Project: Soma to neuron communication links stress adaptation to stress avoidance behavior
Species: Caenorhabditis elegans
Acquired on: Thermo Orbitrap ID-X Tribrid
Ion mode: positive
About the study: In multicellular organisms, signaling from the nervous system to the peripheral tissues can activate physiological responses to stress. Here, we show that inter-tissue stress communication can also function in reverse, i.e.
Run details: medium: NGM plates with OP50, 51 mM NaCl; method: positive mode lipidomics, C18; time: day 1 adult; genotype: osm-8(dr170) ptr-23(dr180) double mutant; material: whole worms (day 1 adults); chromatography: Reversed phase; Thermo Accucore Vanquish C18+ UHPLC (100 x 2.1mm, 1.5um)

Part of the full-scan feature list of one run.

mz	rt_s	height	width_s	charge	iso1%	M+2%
966.7714	979	4.9e5	6	1	63	-
800.6526	979	4.3e5	6	1	48	-
575.5032	979	2.9e5	6	-	-	-
758.6058	979	2.8e5	6	1	40	-
857.6712	979	2.1e5	9	-	-	-
724.4886	980	1.2e6	6	1	50	-
662.5719	980	1.1e6	9	1	48	14
633.6157	980	6.7e5	6	1	48	-
790.6316	980	4.6e5	8	1	45	-
852.6479	980	3.4e5	8	1	65	-
604.5782	980	3.0e5	6	-	-	-
299.2578	980	3.0e5	6	-	-	-
570.5462	980	1.8e5	8	-	-	-
346.3328	980	1.6e5	6	-	-	-
1488.1726	982	1.5e6	6	1	86	44
766.5716	982	8.8e5	9	1	49	-
674.5716	982	7.5e5	9	1	44	-
844.6414	982	2.6e5	6	1	62	-
845.7104	982	1.9e5	11	-	-	-
850.6291	982	1.8e5	9	1	54	-
886.7001	982	1.7e5	6	-	-	-
690.6037	982	1.7e5	9	-	-	-
1462.1569	983	1.3e6	6	1	88	46
860.6846	983	6.2e5	6	1	61	-
810.6005	983	5.7e5	8	1	58	-
824.6126	983	4.4e5	11	1	52	-
1436.1412	985	9.7e5	6	1	74	37
740.5820	985	9.4e5	8	1	45	-
740.5563	985	8.7e5	8	-	-	-
761.6161	985	3.6e5	9	1	39	-
796.6186	985	1.9e5	8	-	-	-
787.6681	986	8.6e5	9	1	48	-
768.6126	986	4.7e5	6	-	-	-
983.7269	988	2.4e5	6	-	-	-
648.5561	988	2.0e5	11	-	-	-
819.6948	989	4.8e5	6	-	-	-
822.6003	991	1.4e6	8	1	51	-
784.7021	991	9.5e5	6	1	52	-
683.5817	991	9.0e5	6	1	49	-
726.6240	991	9.0e5	6	1	48	-
511.5083	991	7.6e5	6	-	-	-
770.6515	991	5.7e5	6	-	-	-
742.6559	991	3.3e5	9	-	-	-
734.5691	991	2.5e5	6	-	-	-
586.5403	992	1.4e6	6	1	40	-
1098.9842	992	1.2e6	6	-	-	-
772.6291	992	5.3e5	6	-	-	-
580.5662	992	4.9e5	8	1	43	-
1474.1571	992	3.5e5	8	1	107	62
336.2016	992	3.1e5	172	-	-	-
1487.1591	992	2.0e5	6	-	-	-
295.1903	992	1.5e5	239	-	-	-
800.6600	994	7.9e5	8	1	48	-
1490.1516	994	5.1e5	6	1	84	48
655.6342	994	5.0e5	6	-	-	-
632.5587	994	4.8e5	6	1	43	-
871.6976	994	4.7e5	6	1	80	-
1340.1443	994	4.6e5	6	1	101	-
702.5667	994	4.4e5	8	1	38	108
840.6454	994	4.2e5	8	1	65	-
858.7022	994	4.1e5	6	-	-	-
788.6276	994	2.8e5	8	-	-	-
1482.1237	994	2.7e5	9	1	119	48
899.7288	994	2.6e5	6	-	-	-
664.5507	994	2.2e5	6	-	-	-
1471.6323	994	1.6e5	6	-	-	-
798.6002	996	1.1e6	8	1	44	-
730.6167	996	1.0e6	6	-	-	-
790.6316	996	7.9e5	8	1	51	16
770.6057	996	7.3e5	8	1	48	-
768.5896	996	6.7e5	8	1	47	-
831.6944	996	6.1e5	9	1	61	-
668.6299	996	4.6e5	6	-	-	-
589.5551	996	2.1e5	8	-	-	-
758.2211	997	1.7e6	6	1	67	48
583.5407	997	1.5e6	6	1	34	-
547.4695	997	9.3e5	8	1	29	-
612.5933	997	5.7e5	11	1	48	-
568.5296	997	4.5e5	6	-	-	-
465.4665	997	3.4e5	6	-	-	-
339.2891	997	2.6e5	11	-	-	-
598.5407	997	2.1e5	8	-	-	-
626.5356	997	2.1e5	6	-	-	-
629.5117	999	5.1e5	11	-	-	-
652.5877	999	3.8e5	11	1	40	-
805.6794	999	1.6e5	8	-	-	-
756.6707	1000	5.9e5	11	1	55	-
866.6625	1000	2.9e5	8	1	57	-
843.6941	1000	2.1e5	11	1	50	-
674.5714	1002	8.3e5	6	1	46	-
664.5848	1002	6.8e5	6	1	47	-
478.3889	1002	5.3e5	11	1	38	-
406.2434	1002	5.0e5	53	-	-	-
687.6608	1002	4.4e5	6	1	45	-
750.5576	1002	4.3e5	11	-	-	-
809.6501	1002	3.9e5	6	1	44	-
810.6005	1002	3.7e5	6	-	-	-
432.2954	1002	2.9e5	14	-	-	-
804.6109	1002	2.4e5	8	1	50	-
446.3109	1002	2.2e5	11	-	-	-
